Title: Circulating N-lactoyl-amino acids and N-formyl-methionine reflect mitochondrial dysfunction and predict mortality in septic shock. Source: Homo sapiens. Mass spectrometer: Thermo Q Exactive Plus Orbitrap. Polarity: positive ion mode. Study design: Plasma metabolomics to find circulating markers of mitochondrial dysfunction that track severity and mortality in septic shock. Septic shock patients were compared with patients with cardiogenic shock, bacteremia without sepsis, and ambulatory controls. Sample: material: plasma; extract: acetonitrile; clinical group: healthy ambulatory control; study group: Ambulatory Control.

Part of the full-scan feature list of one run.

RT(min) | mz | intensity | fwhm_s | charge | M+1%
3.73 | 302.123 | 1.8e5 | 7 | - | -
3.73 | 205.064 | 1.6e5 | 7 | - | -
3.73 | 631.239 | 7.0e4 | 5 | - | -
3.73 | 192.065 | 6.3e4 | 7 | - | -
3.73 | 319.128 | 5.1e4 | 7 | - | -
3.73 | 167.107 | 5.1e4 | 10 | - | -
3.73 | 71.037 | 4.5e4 | 19 | - | -
3.73 | 137.060 | 3.4e4 | 28 | - | -
3.73 | 150.055 | 3.3e4 | 10 | - | -
3.73 | 109.065 | 3.2e4 | 30 | - | -
3.75 | 108.081 | 1.6e5 | 9 | - | -
3.75 | 146.081 | 1.3e5 | 6 | - | -
3.75 | 190.107 | 1.3e5 | 7 | - | -
3.75 | 155.056 | 1.2e5 | 6 | - | -
3.75 | 203.048 | 1.0e5 | 5 | - | -
3.75 | 151.039 | 1.0e5 | 5 | - | -
3.75 | 155.045 | 9.9e4 | 6 | - | -
3.75 | 159.076 | 9.0e4 | 15 | - | -
3.75 | 224.091 | 8.7e4 | 6 | - | -
3.75 | 471.176 | 7.6e4 | 7 | - | -
3.75 | 100.039 | 7.2e4 | 38 | - | -
3.75 | 126.022 | 7.1e4 | 7 | - | -
3.75 | 127.075 | 6.7e4 | 7 | - | -
3.75 | 271.227 | 6.0e4 | 22 | - | -
3.75 | 195.113 | 5.7e4 | 6 | - | -
3.75 | 191.081 | 5.6e4 | 5 | - | -
3.75 | 71.060 | 4.3e4 | 53 | - | -
3.75 | 173.081 | 3.6e4 | 9 | - | -
3.75 | 171.101 | 3.3e4 | 11 | - | -
3.75 | 253.216 | 3.2e4 | 20 | - | -
3.77 | 170.117 | 7.6e5 | 5 | - | -
3.77 | 144.065 | 7.4e5 | 9 | 1 | 9
3.77 | 188.128 | 2.3e5 | 5 | - | -
3.77 | 125.071 | 2.3e5 | 21 | - | -
3.77 | 123.055 | 1.7e5 | 16 | - | -
3.77 | 142.123 | 1.5e5 | 6 | - | -
3.77 | 182.048 | 1.5e5 | 5 | - | -
3.77 | 204.087 | 1.4e5 | 6 | - | -
3.77 | 238.107 | 1.3e5 | 7 | - | -
3.77 | 141.066 | 1.2e5 | 24 | - | -
3.77 | 98.060 | 1.2e5 | 24 | - | -
3.77 | 361.166 | 1.1e5 | 10 | - | -
3.77 | 126.055 | 1.0e5 | 9 | - | -
3.77 | 138.055 | 9.7e4 | 12 | - | -
3.77 | 160.097 | 9.6e4 | 6 | - | -
3.77 | 239.091 | 9.5e4 | 5 | - | -
3.77 | 187.071 | 9.4e4 | 10 | - | -
3.77 | 153.091 | 9.0e4 | 6 | - | -
3.77 | 187.096 | 9.0e4 | 10 | - | -
3.77 | 137.071 | 8.6e4 | 38 | - | -
3.77 | 124.112 | 8.4e4 | 5 | - | -
3.77 | 97.076 | 8.1e4 | 19 | - | -
3.77 | 155.070 | 6.6e4 | 34 | - | -
3.77 | 344.139 | 5.6e4 | 7 | - | -
3.77 | 152.107 | 5.6e4 | 5 | - | -
3.77 | 122.060 | 5.4e4 | 43 | - | -
3.77 | 135.080 | 4.9e4 | 51 | - | -
3.77 | 125.096 | 4.8e4 | 10 | - | -
3.77 | 212.091 | 4.5e4 | 7 | - | -
3.77 | 113.060 | 4.0e4 | 19 | - | -
3.77 | 139.075 | 4.0e4 | 33 | - | -
3.77 | 93.065 | 3.9e4 | 20 | - | -
3.77 | 185.117 | 3.5e4 | 7 | - | -
3.77 | 204.123 | 3.4e4 | 16 | - | -
3.77 | 160.060 | 3.4e4 | 12 | - | -
3.77 | 222.097 | 3.3e4 | 7 | - | -
3.77 | 140.034 | 3.2e4 | 21 | - | -
3.79 | 121.028 | 8.3e5 | 7 | 1 | 8
3.79 | 466.316 | 5.7e5 | 7 | 1 | 28
3.79 | 107.086 | 4.2e5 | 6 | 1 | 9
3.79 | 80.049 | 4.1e5 | 38 | - | -
3.79 | 196.060 | 3.6e5 | 9 | 1 | 11
3.79 | 430.295 | 2.7e5 | 7 | 1 | 23
3.79 | 448.305 | 2.5e5 | 7 | 1 | 27
3.79 | 186.076 | 2.3e5 | 9 | - | -
3.79 | 271.092 | 2.2e5 | 7 | - | -
3.79 | 170.970 | 1.4e5 | 7 | - | -
3.79 | 483.343 | 1.3e5 | 6 | - | -
3.79 | 95.086 | 1.3e5 | 14 | - | -
3.79 | 235.108 | 1.1e5 | 10 | - | -
3.79 | 412.284 | 1.1e5 | 6 | - | -
3.79 | 168.065 | 8.8e4 | 15 | - | -
3.79 | 528.280 | 8.3e4 | 9 | - | -
3.79 | 293.138 | 7.9e4 | 5 | - | -
3.79 | 175.071 | 7.5e4 | 10 | - | -
3.79 | 286.140 | 5.8e4 | 7 | - | -
3.79 | 265.142 | 5.1e4 | 10 | - | -
3.79 | 196.097 | 5.0e4 | 6 | - | -
3.79 | 219.138 | 4.8e4 | 6 | - | -
3.79 | 109.101 | 4.1e4 | 17 | - | -
3.79 | 154.061 | 3.8e4 | 33 | - | -
3.79 | 230.102 | 3.2e4 | 9 | - | -
3.79 | 293.098 | 3.0e4 | 6 | - | -
3.81 | 153.127 | 7.1e5 | 6 | 1 | 10
3.81 | 135.117 | 6.6e5 | 7 | 1 | 9
3.81 | 124.087 | 6.2e5 | 40 | 1 | 8
3.81 | 347.170 | 6.0e5 | 7 | 1 | 18
3.81 | 311.149 | 5.5e5 | 6 | 1 | 17
3.81 | 633.255 | 4.1e5 | 7 | 1 | 38
3.81 | 180.102 | 4.1e5 | 7 | 1 | 10
